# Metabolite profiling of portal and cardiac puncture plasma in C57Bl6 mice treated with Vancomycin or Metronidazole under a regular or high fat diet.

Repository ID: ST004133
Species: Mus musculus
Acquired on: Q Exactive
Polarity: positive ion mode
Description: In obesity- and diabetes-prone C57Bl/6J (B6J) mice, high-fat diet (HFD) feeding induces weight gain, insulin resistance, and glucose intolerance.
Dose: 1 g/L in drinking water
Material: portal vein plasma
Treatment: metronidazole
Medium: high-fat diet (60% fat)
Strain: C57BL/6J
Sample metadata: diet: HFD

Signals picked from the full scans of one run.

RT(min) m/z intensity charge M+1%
5.99 487.175 5.9e6 1 19
6.00 79.021 4.1e7 - -
6.01 244.091 8.9e6 1 9
6.01 112.050 7.3e6 1 5
6.02 74.096 3.6e6 - -
6.03 266.073 5.8e6 1 10
6.05 387.081 2.1e8 1 18
6.06 130.158 1.2e8 1 9
6.07 79.021 3.6e7 - -
6.07 79.021 3.8e7 - -
6.09 79.021 3.8e7 1 0
6.09 203.138 9.6e6 1 10
6.11 79.021 3.6e7 1 0
6.12 79.021 3.5e7 - -
6.12 74.096 4.6e6 - -
6.12 79.021 3.5e7 - -
6.16 79.021 3.3e7 - -
6.16 74.096 5.0e6 - -
6.19 126.021 5.5e6 - -
6.20 104.061 1.1e7 - -
6.20 543.237 4.1e6 1 42
6.21 126.021 2.1e7 - -
6.22 247.069 7.8e6 - -
6.23 188.025 1.1e7 - -
6.23 104.061 2.2e7 1 9
6.24 167.015 5.8e6 - -
6.24 204.048 8.6e9 1 8
6.24 245.074 1.8e8 1 11
6.24 228.047 4.4e7 1 11
6.24 103.053 5.9e6 - -
6.24 121.087 5.9e6 - -
6.24 187.021 1.2e8 - -
6.25 230.083 5.2e6 - -
6.25 189.018 5.0e6 - -
6.26 329.061 1.7e8 1 12
6.26 222.058 8.1e6 - -
6.27 704.101 7.2e6 1 28
6.27 128.017 9.8e6 - -
6.27 579.089 7.3e6 - -
6.29 126.021 2.7e8 1 2
6.29 501.063 5.5e6 - -
6.29 251.035 3.9e7 1 5
6.30 79.021 2.7e7 - -
6.30 135.080 7.4e6 - -
6.30 221.091 5.9e6 - -
6.31 128.017 1.1e7 - -
6.31 74.096 5.0e6 - -
6.32 148.003 8.4e6 1 2
6.33 216.067 5.0e6 1 10
6.34 74.096 5.4e6 - -
6.35 79.021 2.6e7 1 3
6.38 177.101 2.0e7 1 11
6.38 175.086 7.0e6 1 11
6.39 160.075 4.2e7 1 10
6.39 221.091 4.0e6 1 15
6.39 243.078 1.0e7 - -
6.39 482.321 7.0e6 1 28
6.39 185.026 6.0e6 1 10
6.40 202.052 1.9e8 1 8
6.40 403.096 1.0e7 - -
6.41 413.284 2.6e7 1 20
6.44 79.021 2.2e7 - -
6.44 397.289 7.1e6 1 20
6.44 74.096 5.2e6 - -
6.46 79.021 2.2e7 - -
6.46 454.290 6.9e6 1 23
6.48 309.178 2.5e8 1 17
6.48 331.160 1.3e7 1 15
6.49 427.300 1.8e8 - -
6.49 429.306 5.2e6 1 11
6.50 428.303 4.1e7 - -
6.50 74.096 4.9e6 - -
6.53 114.066 5.9e6 - -
6.53 79.021 1.9e7 - -
6.55 74.096 5.5e6 - -
6.56 114.066 7.7e7 1 4
6.56 445.310 2.0e7 1 21
6.56 136.047 4.4e6 1 5
6.57 79.021 1.6e7 - -
6.57 114.066 8.8e7 1 0
6.57 115.069 3.8e6 1 2
6.57 227.124 5.6e6 1 9
6.58 115.069 3.7e6 1 2
6.64 188.069 1.5e7 1 12
6.65 205.096 3.2e7 1 11
6.65 86.948 3.9e6 - -
6.66 79.021 8.8e6 - -
6.66 782.562 1.6e8 1 50
6.66 86.950 6.1e6 - -
6.66 86.949 4.6e6 - -
6.66 780.547 4.4e6 1 51
6.66 768.583 4.0e6 1 44
6.68 784.576 5.2e7 1 44
6.69 87.397 6.5e6 - -
6.69 87.396 5.4e6 - -
6.69 87.509 3.7e6 - -
6.70 786.593 2.1e8 1 49
6.70 87.398 7.8e6 - -
6.70 429.316 5.2e6 1 23
6.71 772.578 4.2e6 1 49
6.71 84.282 3.8e6 - -
6.72 756.547 8.7e6 1 52
6.74 84.283 1.0e7 - -
6.74 84.395 5.3e6 - -
6.74 84.393 3.7e6 - -
6.75 758.562 3.1e8 1 47
6.75 84.283 1.2e7 - -
6.75 84.282 8.2e6 - -
6.78 762.588 1.2e7 1 36
6.78 732.548 7.9e6 1 47
6.78 746.599 4.7e6 1 43
6.79 74.096 5.2e6 1 6
6.79 166.085 4.2e6 - -
6.79 734.563 4.5e7 1 46
6.79 158.092 3.9e6 1 9
6.82 79.021 1.2e7 - -
6.84 120.080 2.4e7 1 9
6.84 166.085 1.1e8 1 10
6.84 74.096 7.7e6 - -
6.85 173.129 4.0e6 - -
6.86 174.135 3.8e7 1 10
6.86 74.096 9.4e6 - -
6.86 79.021 1.3e7 - -
6.86 128.130 5.7e6 1 8
6.88 74.096 1.0e7 - -
6.89 74.096 1.2e7 - -
6.89 79.021 1.2e7 - -
6.91 171.148 1.1e7 - -
6.91 74.096 1.1e7 - -
6.93 79.021 1.1e7 - -
6.96 182.080 1.8e7 1 10
6.97 171.148 5.7e8 1 10
6.97 193.130 1.1e8 1 10
6.97 363.270 2.6e7 1 19
6.97 341.288 5.7e6 1 23
6.97 72.080 4.2e6 1 7
6.97 172.146 3.9e6 1 7
7.00 74.096 1.2e7 - -
7.01 79.021 1.1e7 - -
7.08 86.096 2.6e7 - -
7.09 133.104 1.0e7 1 7
7.09 79.021 1.0e7 - -
7.09 176.065 5.3e6 1 6
7.09 132.101 1.5e8 1 0
7.10 86.096 2.5e7 1 0
7.10 133.104 9.4e6 1 7
7.11 74.096 1.3e7 - -
7.13 74.096 1.6e7 1 5
7.14 150.057 3.6e6 - -
7.14 74.096 1.5e7 1 5
7.15 74.096 1.6e7 1 5
7.15 785.646 7.1e6 1 48
7.17 79.021 9.2e6 - -
7.17 150.057 1.2e7 1 5
7.18 284.242 7.8e6 1 15
7.19 86.096 1.5e7 - -
7.20 79.021 8.7e6 - -
7.20 787.661 6.0e6 1 48
7.20 133.105 5.1e6 - -
7.21 79.021 9.4e6 - -
7.21 86.096 1.9e7 1 5
7.22 132.101 9.5e7 1 7
7.22 176.065 4.4e6 1 6
7.23 86.096 1.6e7 - -
7.24 79.021 9.5e6 - -
7.24 133.104 4.8e6 - -
7.24 731.600 4.2e6 1 48
7.28 74.096 9.8e6 1 0
7.28 79.021 8.8e6 - -
7.30 703.568 3.2e7 1 43
7.31 701.553 6.2e6 1 44
7.32 116.106 9.3e6 1 6
7.32 74.096 1.0e7 - -
7.33 74.096 9.4e6 - -
7.34 79.021 8.6e6 - -
7.35 158.963 1.3e7 - -
7.35 725.550 4.0e6 1 43
7.37 90.976 8.8e7 - -
7.39 498.898 2.4e7 - -
7.39 74.096 4.5e6 - -
7.40 430.911 4.2e7 1 7
7.40 566.885 1.6e7 1 10
7.40 702.857 1.1e7 - -
7.40 770.843 8.4e6 1 13
7.40 634.871 1.2e7 - -
7.40 227.953 9.2e6 - -
7.41 90.976 1.2e8 - -
7.41 158.963 7.7e7 - -
7.41 226.950 2.8e8 - -
7.41 294.937 2.5e7 - -
7.42 158.963 7.8e7 - -
7.43 362.923 4.5e7 - -
7.46 74.096 9.8e6 - -
7.47 90.976 8.4e7 - -
7.48 74.096 9.8e6 - -
7.49 79.021 7.7e6 - -
7.49 74.096 1.1e7 1 5
7.51 298.023 6.5e6 1 7
7.52 72.080 1.0e7 - -
7.53 162.049 2.9e7 1 5
